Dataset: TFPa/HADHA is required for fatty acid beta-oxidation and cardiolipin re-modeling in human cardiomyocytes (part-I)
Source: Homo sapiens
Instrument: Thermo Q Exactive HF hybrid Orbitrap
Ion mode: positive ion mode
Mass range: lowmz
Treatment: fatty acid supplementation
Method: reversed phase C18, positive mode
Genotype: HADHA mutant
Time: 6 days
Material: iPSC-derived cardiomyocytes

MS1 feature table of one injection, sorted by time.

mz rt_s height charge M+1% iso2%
842.723 558 2.4e5 1 62 -
467.316 558 2.1e5 - - -
220.175 558 2.0e5 - - -
740.676 558 1.9e5 - - -
816.707 558 1.8e5 - - -
901.646 558 2.6e5 1 68 -
627.535 558 2.3e5 - - -
826.819 558 1.6e5 - - -
625.519 558 1.6e5 - - -
432.238 558 1.6e5 - - -
214.034 559 1.6e5 - - -
213.231 559 2.1e5 - - -
214.953 559 1.8e5 - - -
142.996 559 1.7e5 - - -
640.624 560 3.1e5 1 40 -
214.032 561 3.2e5 - - -
214.070 561 2.7e5 - - -
214.109 562 2.4e5 - - -
224.201 562 2.4e5 - - -
142.004 562 2.1e5 - - -
135.084 563 5.7e5 - - -
944.768 563 1.6e5 - - -
214.080 563 1.4e6 - - -
198.177 563 2.6e5 - - -
301.194 563 1.9e5 - - -
214.034 563 2.2e5 - - -
217.968 563 1.7e5 - - -
766.691 564 2.4e5 - - -
832.696 564 5.2e5 1 75 23
793.710 565 2.4e5 - - -
429.240 565 1.8e5 - - -
797.662 566 2.1e5 1 60 -
124.087 566 3.6e5 - - -
797.785 567 3.2e5 - - -
579.293 567 3.0e5 - - -
691.418 567 1.6e5 - - -
537.395 568 1.7e5 - - -
164.920 568 1.6e5 - - -
256.821 568 1.6e5 - - -
130.153 568 2.1e5 - - -
206.894 568 1.7e5 - - -
868.738 569 1.9e5 - - -
798.788 569 1.7e5 - - -
239.225 569 2.3e5 - - -
142.996 569 1.7e5 - - -
792.707 571 5.0e5 - - -
369.352 571 1.9e5 - - -
190.050 571 1.9e5 - - -
926.728 571 1.7e5 - - -
226.217 571 2.0e5 - - -
899.709 571 1.6e5 - - -
353.252 572 3.0e5 - - -
601.519 572 1.6e6 1 48 -
187.058 572 5.7e5 - - -
920.770 572 5.5e5 1 67 34
894.755 572 4.0e5 - - -
819.727 572 3.3e5 - - -
599.503 572 2.3e5 - - -
214.953 573 2.3e5 - - -
186.054 573 2.1e5 - - -
213.232 573 2.0e5 - - -
130.166 573 2.5e5 - - -
603.528 573 2.1e5 - - -
214.033 574 4.9e5 - - -
130.153 574 2.4e5 - - -
214.071 575 1.8e5 - - -
383.331 575 2.1e5 - - -
818.724 576 6.2e5 - - -
135.084 576 5.1e5 - - -
654.640 576 3.5e5 1 34 -
780.707 576 2.6e5 - - -
895.758 576 2.4e5 - - -
846.746 576 1.6e5 - - -
410.386 576 3.0e5 - - -
213.191 576 3.3e5 - - -
713.621 577 2.3e5 - - -
214.148 577 1.8e5 - - -
687.605 577 1.7e5 - - -
409.383 577 9.4e5 - - -
708.666 577 2.5e5 - - -
149.030 577 2.3e5 - - -
149.016 577 2.2e5 - - -
823.678 577 2.1e5 - - -
196.159 578 1.7e5 - - -
125.107 579 5.2e5 - - -
130.165 579 2.8e5 - - -
186.054 579 1.9e5 - - -
825.817 580 4.2e5 1 57 -
132.166 581 1.6e5 - - -
925.724 582 1.9e5 - - -
827.829 582 1.6e5 - - -
216.923 583 4.9e5 - - -
279.174 583 3.5e5 - - -
381.283 583 8.7e5 - - -
338.233 583 6.9e5 - - -
317.115 583 6.1e5 - - -
279.177 583 4.0e5 - - -
691.418 583 2.3e5 1 53 -
338.342 583 2.2e5 - - -
450.358 583 2.1e5 - - -
429.240 583 1.8e5 - - -
972.801 584 5.0e5 1 69 35
579.293 584 3.9e5 - - -
951.741 584 3.7e5 1 84 18
806.723 584 2.5e5 - - -
190.050 584 1.9e5 - - -
192.073 584 1.9e5 - - -
946.786 584 7.1e5 1 63 -
214.034 584 4.1e5 - - -
977.756 584 2.5e5 1 69 -
850.697 584 2.4e5 - - -
537.395 584 1.6e5 1 28 -
998.815 585 1.5e5 1 80 32
342.168 585 1.7e5 - - -
129.102 585 6.8e5 - - -
875.710 585 5.6e5 - - -
435.322 585 3.7e5 1 28 -
844.739 586 6.8e5 1 63 20
226.951 586 4.3e5 - - -
849.695 586 4.1e5 - - -
750.558 586 2.1e5 - - -
719.574 586 1.7e5 1 59 -
369.352 586 1.6e5 - - -
871.758 586 5.8e5 - - -
214.105 586 4.0e5 - - -
876.713 587 3.2e5 1 40 -
714.619 587 2.4e5 - - -
256.821 587 2.0e5 - - -
580.296 588 1.6e5 - - -
210.315 588 1.6e5 - - -
214.030 588 1.5e5 - - -
206.894 588 1.9e5 - - -
870.755 589 9.0e5 - - -
773.663 589 2.7e5 - - -
130.153 589 2.4e5 - - -
227.206 589 2.3e5 - - -
196.159 589 1.6e5 - - -
768.708 589 5.7e5 1 56 22
214.953 589 2.4e5 - - -
214.070 590 2.2e5 - - -
214.112 590 1.6e5 - - -
214.102 591 1.2e6 - - -
213.232 591 2.4e5 - - -
198.177 591 2.3e5 - - -
149.016 591 1.9e5 - - -
121.028 591 3.2e5 - - -
794.723 592 2.0e6 1 64 18
799.679 592 7.8e5 1 64 -
864.801 592 3.0e5 1 70 -
878.816 592 2.3e5 1 59 -
943.714 592 1.7e5 - - -
846.713 592 1.6e5 1 69 -
927.741 592 1.4e6 1 63 22
901.726 592 9.6e5 1 69 -
668.655 592 2.5e5 1 62 -
954.760 592 4.2e5 - - -
992.864 592 3.9e5 1 73 -
1006.880 592 2.6e5 1 67 -
948.801 593 1.9e6 1 73 31
135.084 593 5.8e5 - - -
1018.879 593 2.2e5 1 27 -
214.074 593 5.0e5 - - -
279.145 593 3.8e5 - - -
890.817 594 3.8e5 1 65 -
966.848 594 2.4e5 1 78 -
130.166 594 2.2e5 - - -
825.694 595 1.1e6 1 57 28
214.109 595 2.5e5 - - -
980.862 595 1.6e5 - - -
904.831 595 2.1e5 1 77 -
225.209 596 7.3e5 - - -
851.710 597 1.6e6 1 61 20
916.833 597 4.5e5 1 68 36
825.817 597 3.3e5 1 78 -
930.849 597 2.4e5 - - -
130.153 597 2.3e5 - - -
867.684 597 1.7e5 1 79 -
151.030 598 1.6e5 - - -
943.852 600 4.5e5 1 33 -
956.863 600 4.0e5 1 57 -
757.668 600 1.8e5 1 32 -
875.781 600 2.8e5 - - -
752.712 600 2.4e5 - - -
149.031 600 1.9e5 - - -
158.154 601 2.4e5 - - -
239.225 601 2.4e5 - - -
893.699 601 2.0e5 - - -
663.454 601 1.8e5 - - -
942.849 601 5.4e5 - - -
369.352 601 5.0e5 - - -
695.574 601 3.4e5 1 47 -
982.879 601 3.2e5 - - -
919.715 601 2.2e5 1 62 -
214.069 601 2.0e5 - - -
928.831 601 2.0e5 - - -
338.342 601 2.0e5 - - -
690.619 602 3.5e5 1 53 -
210.313 602 1.9e5 - - -
142.996 602 1.6e5 - - -
213.230 603 2.4e5 - - -
214.954 603 2.3e5 - - -
214.032 603 1.8e5 - - -
1000.832 603 4.7e5 - - -
214.105 603 4.0e5 - - -
716.634 603 3.6e5 - - -
902.728 603 2.4e5 - - -
206.894 603 2.2e5 - - -
782.723 603 2.1e5 - - -
218.920 603 2.1e5 - - -
429.240 603 2.1e5 - - -
370.355 603 1.8e5 - - -
254.824 603 1.6e5 - - -
537.395 603 1.6e5 - - -
279.182 603 1.6e5 - - -
922.786 604 1.7e6 1 76 -
979.773 604 3.7e5 1 87 40
808.739 604 3.3e5 1 62 -
691.418 604 1.9e5 - - -
948.801 605 1.5e6 1 73 -
974.817 605 9.4e5 1 74 35
954.761 605 5.4e5 - - -
1001.835 605 3.7e5 1 42 -
277.910 605 1.9e5 - - -
992.863 605 1.8e5 - - -
813.694 605 1.6e5 - - -
214.099 606 8.2e5 - - -
953.757 606 7.0e5 - - -
279.174 606 3.5e5 - - -
450.358 607 1.8e5 - - -
682.671 607 2.6e5 - - -
214.070 607 2.4e5 - - -
304.210 608 2.2e5 - - -
142.004 608 2.3e5 - - -
197.167 608 1.6e5 - - -
834.755 609 4.3e5 - - -
821.742 609 3.3e5 - - -
301.195 609 2.1e5 - - -
213.231 609 2.3e5 - - -
135.084 610 5.7e5 - - -
130.163 610 3.3e5 - - -
303.147 610 3.1e5 - - -
916.832 610 2.9e5 - - -
279.174 610 2.6e5 - - -
930.847 610 1.9e5 1 72 -
256.821 610 1.7e5 - - -
352.248 610 1.1e6 - - -
129.102 610 5.4e5 - - -
860.770 610 2.8e5 1 72 -
480.396 610 2.6e5 - - -
853.717 610 2.2e5 - - -
214.034 610 1.8e5 - - -
214.031 610 4.8e5 - - -
853.848 610 3.7e5 1 54 -
865.726 610 1.7e5 - - -
493.408 611 4.8e5 - - -
210.084 611 2.4e5 - - -
835.758 611 2.3e5 - - -
210.315 612 1.6e5 - - -
190.050 613 2.0e5 - - -
130.165 613 3.5e5 - - -
906.750 613 2.0e5 - - -
130.166 613 2.0e5 - - -
192.074 613 1.9e5 - - -
957.866 613 1.8e5 - - -
218.084 613 2.0e5 - - -
210.314 614 1.8e5 - - -
214.145 614 1.6e5 - - -
994.880 615 1.3e6 1 68 31
968.864 615 1.1e6 1 67 26
982.879 615 8.5e5 1 61 24
1020.895 615 5.1e5 1 92 34
945.730 615 4.5e5 1 62 18
919.715 615 4.2e5 1 52 -
971.745 615 2.3e5 - - -
131.156 615 2.2e5 - - -
231.196 615 2.2e5 - - -
987.714 615 2.1e5 - - -
130.153 615 2.0e5 - - -
224.693 615 1.7e5 - - -
1008.895 615 8.6e5 1 76 29
369.352 615 8.2e5 1 30 -
954.844 615 3.2e5 1 53 -
980.863 615 2.8e5 1 73 -
1034.911 615 2.8e5 1 71 29
304.211 615 2.6e5 - - -
966.846 615 2.2e5 1 39 -
149.016 616 2.2e5 - - -
214.071 616 3.1e5 - - -
196.159 616 1.7e5 - - -
801.694 616 6.1e5 1 71 -
866.817 616 3.5e5 1 63 -
666.618 616 2.7e5 1 49 -
214.148 617 2.1e5 - - -
301.194 617 1.9e5 - - -
135.084 618 5.6e5 - - -
279.136 618 1.7e5 - - -
892.833 618 1.3e6 1 58 -
279.152 618 6.3e5 - - -
907.851 618 4.7e5 - - -
981.786 618 3.1e5 - - -
843.684 618 2.5e5 1 54 -
864.800 618 1.8e5 - - -
880.830 619 2.1e5 - - -
885.668 619 1.6e5 - - -
217.969 619 1.7e5 - - -
214.074 620 4.6e5 - - -
906.847 620 7.3e5 - - -
869.699 620 6.4e5 1 38 -
696.687 620 2.8e5 1 58 -
894.839 620 2.6e5 - - -
890.814 620 2.2e5 - - -
158.154 620 2.2e5 - - -
908.854 620 1.7e5 - - -
851.780 620 1.7e6 - - -
932.863 620 1.4e6 1 71 31
905.834 620 3.8e5 - - -
911.683 620 3.0e5 1 63 -
772.682 620 2.3e5 1 66 -
212.440 620 2.2e5 - - -
338.342 620 2.1e5 - - -
939.701 621 2.1e5 - - -
213.230 622 2.7e5 - - -
214.954 622 2.7e5 - - -
138.091 622 2.7e5 - - -
895.715 622 7.9e5 1 54 12
218.692 622 7.3e5 2 14 -
904.825 622 6.6e5 - - -
218.943 622 4.5e5 - - -
218.699 622 4.2e5 - - -
916.830 622 4.2e5 - - -
212.189 622 4.2e5 - - -
938.816 622 2.9e5 1 70 -
852.784 622 2.9e5 - - -
212.195 622 2.8e5 - - -
886.786 622 2.5e5 - - -
912.801 622 2.4e5 1 90 -
218.950 622 2.4e5 - - -
210.084 622 2.2e5 - - -
575.504 622 2.2e5 - - -
938.703 622 1.8e5 - - -
692.634 622 1.8e5 - - -
947.730 622 1.7e5 - - -
930.847 623 7.3e5 1 78 -
153.139 623 2.2e5 - - -
130.163 623 3.2e5 - - -
199.181 623 1.6e5 - - -
887.791 623 1.9e5 - - -
135.084 624 4.8e5 - - -
917.834 624 2.4e5 - - -
853.849 624 2.3e5 - - -
984.895 624 1.4e6 1 78 29
1002.849 624 1.3e6 1 68 35
921.730 624 5.2e5 - - -
956.862 624 4.7e5 - - -
225.196 624 4.0e5 - - -
937.700 624 3.1e5 - - -
942.846 624 3.1e5 1 59 -
225.447 624 2.7e5 - - -
225.203 624 2.3e5 - - -
167.154 624 1.8e5 - - -
963.715 625 3.8e5 1 56 46
210.312 625 1.8e5 - - -
214.102 625 9.3e5 - - -
130.164 625 3.6e5 - - -
135.084 626 5.4e5 - - -
957.868 626 3.2e5 - - -
718.650 626 2.2e5 - - -
247.167 626 3.0e5 - - -
218.084 626 2.0e5 - - -
979.843 626 1.9e5 - - -
780.744 626 1.6e5 1 75 -
1020.896 626 1.6e5 - - -
369.352 626 6.9e5 - - -
981.788 626 5.6e5 1 71 25
149.019 626 3.9e5 - - -
1007.803 626 3.9e5 1 53 -
922.734 626 3.6e5 - - -
480.396 626 2.5e5 - - -
750.558 626 2.2e5 - - -
274.274 626 1.6e5 - - -
130.152 627 1.9e5 - - -
217.969 627 1.7e5 - - -
772.681 627 2.7e5 1 52 -
130.153 627 2.2e5 - - -
214.147 627 2.2e5 - - -
214.033 627 1.8e5 - - -
213.231 628 1.9e5 - - -
210.315 628 1.6e5 - - -
130.166 629 2.5e5 - - -
269.226 629 2.0e5 - - -
216.923 630 4.0e5 - - -
810.755 630 3.3e5 1 71 -
435.322 630 3.1e5 1 24 -
214.109 630 2.5e5 - - -
413.266 630 1.8e6 1 28 -
841.725 630 3.0e5 - - -
227.206 630 1.9e5 - - -
239.225 630 1.8e5 - - -
450.358 630 1.6e5 - - -
836.771 631 9.1e5 1 65 23
